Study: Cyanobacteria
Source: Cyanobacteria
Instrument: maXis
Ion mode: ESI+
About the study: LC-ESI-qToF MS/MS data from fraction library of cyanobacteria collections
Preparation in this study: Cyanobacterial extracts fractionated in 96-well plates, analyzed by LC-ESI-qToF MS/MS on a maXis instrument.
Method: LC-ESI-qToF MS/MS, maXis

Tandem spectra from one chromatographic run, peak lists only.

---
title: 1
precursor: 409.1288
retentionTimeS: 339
data:
- [407.277, 100]
- [373.234, 28]
- [361.195, 35]
- [326.798, 26]
- [305.172, 38]
- [293.166, 27]
- [282.197, 24]
- [276.148, 26]
- [209.154, 28]
- [121.066, 38]

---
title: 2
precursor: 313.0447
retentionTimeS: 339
data:
- [290.153, 74]
- [289.925, 11]
- [281.148, 100]
- [272.146, 66]
- [263.133, 12]
- [244.133, 12]
- [231.121, 11]
- [164.102, 19]
- [121.067, 60]
- [80.054, 11]

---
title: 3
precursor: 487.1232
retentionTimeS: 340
data:
- [468.282, 11]
- [456.287, 13]
- [376.237, 14]
- [375.236, 27]
- [374.232, 71]
- [347.235, 12]
- [346.234, 30]
- [190.088, 10]
- [165.109, 11]
- [164.107, 100]

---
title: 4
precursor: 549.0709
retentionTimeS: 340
data:
- [424.243, 31]
- [413.209, 40]
- [367.164, 44]
- [295.158, 100]
- [281.141, 68]
- [279.195, 64]
- [223.141, 34]
- [202.122, 37]
- [201.122, 31]
- [176.067, 97]

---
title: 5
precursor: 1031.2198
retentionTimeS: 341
data:
- [529.312, 5]
- [528.313, 25]
- [527.310, 100]
- [526.325, 33]
- [415.228, 14]
- [414.226, 57]
- [396.214, 7]
- [223.131, 4]

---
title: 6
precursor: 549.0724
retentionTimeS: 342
data:
- [522.256, 35]
- [396.212, 49]
- [374.229, 78]
- [368.164, 31]
- [367.154, 100]
- [310.180, 28]
- [258.144, 49]
- [201.117, 41]
- [176.068, 89]
- [164.109, 46]

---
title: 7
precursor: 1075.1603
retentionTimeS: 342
data:
- [1071.569, 14]
- [1070.570, 12]
- [894.463, 18]
- [893.467, 27]
- [567.274, 11]
- [550.294, 36]
- [549.291, 100]
- [528.313, 9]
- [527.314, 13]
- [375.236, 13]

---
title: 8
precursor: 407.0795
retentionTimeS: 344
data:
- [405.264, 6]
- [405.236, 7]
- [372.195, 4]
- [303.192, 23]
- [251.157, 5]
- [250.151, 20]
- [249.147, 100]
- [205.087, 5]
- [131.089, 4]

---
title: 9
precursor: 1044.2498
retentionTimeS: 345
data:
- [561.282, 5]
- [543.278, 9]
- [542.345, 10]
- [542.301, 5]
- [541.343, 41]
- [540.340, 100]
- [528.322, 9]
- [527.321, 26]
- [526.324, 60]
- [414.223, 6]

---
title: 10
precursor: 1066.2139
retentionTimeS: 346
data:
- [888.443, 8]
- [887.440, 17]
- [705.310, 11]
- [565.268, 26]
- [559.251, 14]
- [551.296, 13]
- [550.293, 31]
- [549.290, 100]
- [526.317, 10]
- [333.124, 9]

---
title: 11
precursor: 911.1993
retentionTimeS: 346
data:
- [529.314, 7]
- [528.314, 27]
- [527.311, 100]
- [526.323, 46]
- [415.230, 16]
- [414.225, 67]
- [407.238, 9]
- [396.214, 18]
- [223.130, 14]
- [186.089, 9]

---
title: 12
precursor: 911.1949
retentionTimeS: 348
data:
- [529.313, 11]
- [528.310, 40]
- [527.309, 100]
- [526.325, 18]
- [415.229, 23]
- [414.225, 78]
- [407.243, 5]
- [396.213, 18]
- [223.132, 18]
- [186.090, 11]

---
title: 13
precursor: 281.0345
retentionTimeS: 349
data:
- [279.226, 13]
- [279.191, 100]
- [272.139, 9]
- [240.132, 6]
- [235.205, 8]
- [222.112, 7]
- [219.133, 6]
- [173.133, 6]
- [123.121, 6]
- [52.975, 6]

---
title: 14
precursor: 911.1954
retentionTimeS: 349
data:
- [529.317, 5]
- [528.310, 30]
- [527.308, 100]
- [526.325, 5]
- [415.230, 12]
- [414.224, 72]
- [396.214, 15]
- [223.130, 9]
- [186.090, 5]

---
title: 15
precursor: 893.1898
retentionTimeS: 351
data:
- [528.312, 23]
- [527.309, 100]
- [526.325, 25]
- [415.226, 15]
- [414.224, 57]
- [397.216, 9]
- [396.211, 21]
- [374.231, 7]
- [223.131, 15]
- [186.090, 8]

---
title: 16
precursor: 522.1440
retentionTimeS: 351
data:
- [414.225, 16]
- [404.210, 13]
- [386.199, 14]
- [379.152, 30]
- [375.239, 18]
- [374.229, 19]
- [361.145, 43]
- [346.242, 16]
- [186.092, 15]
- [164.106, 100]

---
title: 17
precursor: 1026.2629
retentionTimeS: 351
data:
- [528.308, 13]
- [527.308, 100]
- [526.323, 24]
- [415.227, 7]
- [414.224, 49]
- [396.213, 9]
- [374.231, 8]
- [223.132, 6]

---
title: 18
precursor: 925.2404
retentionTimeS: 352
data:
- [922.006, 51]
- [541.343, 16]
- [540.331, 16]
- [528.312, 34]
- [527.313, 100]
- [526.322, 86]
- [421.294, 12]
- [415.229, 12]
- [414.222, 53]
- [223.132, 15]

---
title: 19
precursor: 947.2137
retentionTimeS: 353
data:
- [552.294, 10]
- [551.287, 10]
- [550.292, 42]
- [549.290, 100]
- [541.341, 15]
- [540.337, 14]
- [526.321, 14]
- [421.285, 10]
- [367.166, 24]
- [296.274, 10]

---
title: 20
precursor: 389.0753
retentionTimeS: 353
data:
- [386.150, 17]
- [374.247, 24]
- [360.254, 35]
- [347.184, 21]
- [345.204, 77]
- [305.170, 29]
- [302.187, 20]
- [250.148, 27]
- [249.147, 100]
- [164.107, 87]

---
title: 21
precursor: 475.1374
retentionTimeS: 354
data:
- [459.284, 24]
- [344.220, 42]
- [317.241, 23]
- [314.275, 23]
- [313.275, 100]
- [240.240, 31]
- [239.237, 63]
- [145.051, 24]
- [134.097, 22]
- [95.090, 34]

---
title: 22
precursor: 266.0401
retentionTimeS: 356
data:
- [264.089, 61]
- [248.079, 58]
- [231.066, 87]
- [223.068, 84]
- [165.165, 60]
- [159.059, 58]
- [149.137, 64]
- [147.032, 100]
- [141.096, 65]
- [97.013, 60]

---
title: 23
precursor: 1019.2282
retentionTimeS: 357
data:
- [540.337, 28]
- [528.314, 32]
- [527.310, 100]
- [516.240, 12]
- [515.309, 14]
- [496.306, 13]
- [415.408, 12]
- [415.225, 13]
- [414.223, 27]
- [396.220, 19]

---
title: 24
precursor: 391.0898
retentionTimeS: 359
data:
- [389.231, 100]
- [374.241, 38]
- [373.233, 41]
- [345.203, 65]
- [304.201, 35]
- [303.195, 15]
- [289.178, 34]
- [261.180, 24]
- [249.145, 32]
- [164.106, 19]

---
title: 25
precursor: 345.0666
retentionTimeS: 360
data:
- [343.221, 100]
- [343.188, 53]
- [327.192, 34]
- [295.163, 29]
- [272.150, 31]
- [266.178, 30]
- [215.103, 30]
- [185.136, 43]
- [175.098, 31]
- [131.098, 32]

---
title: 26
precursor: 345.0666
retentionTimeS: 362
data:
- [343.222, 100]
- [343.188, 23]
- [297.176, 20]
- [265.180, 44]
- [233.189, 19]
- [215.092, 18]
- [198.088, 18]
- [177.171, 18]
- [164.108, 36]
- [149.054, 20]

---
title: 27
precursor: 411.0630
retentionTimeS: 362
data:
- [409.276, 10]
- [383.269, 8]
- [376.253, 36]
- [375.251, 100]
- [367.185, 7]
- [333.206, 10]
- [312.174, 6]
- [233.119, 7]
- [228.096, 7]
- [193.084, 11]

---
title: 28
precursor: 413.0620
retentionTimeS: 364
data:
- [395.213, 5]
- [383.270, 12]
- [376.254, 30]
- [375.253, 100]
- [367.189, 4]
- [357.236, 9]
- [342.185, 5]
- [268.135, 5]
- [160.078, 6]

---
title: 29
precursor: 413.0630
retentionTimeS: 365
data:
- [411.236, 6]
- [410.298, 6]
- [384.268, 5]
- [383.266, 5]
- [376.254, 31]
- [375.252, 100]
- [357.238, 6]
- [250.156, 5]
- [180.084, 4]
- [150.071, 5]

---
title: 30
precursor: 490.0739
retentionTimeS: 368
data:
- [358.236, 47]
- [332.286, 12]
- [331.284, 62]
- [330.242, 12]
- [314.272, 20]
- [313.274, 100]
- [239.237, 47]
- [168.145, 10]
- [167.143, 16]
- [164.108, 9]
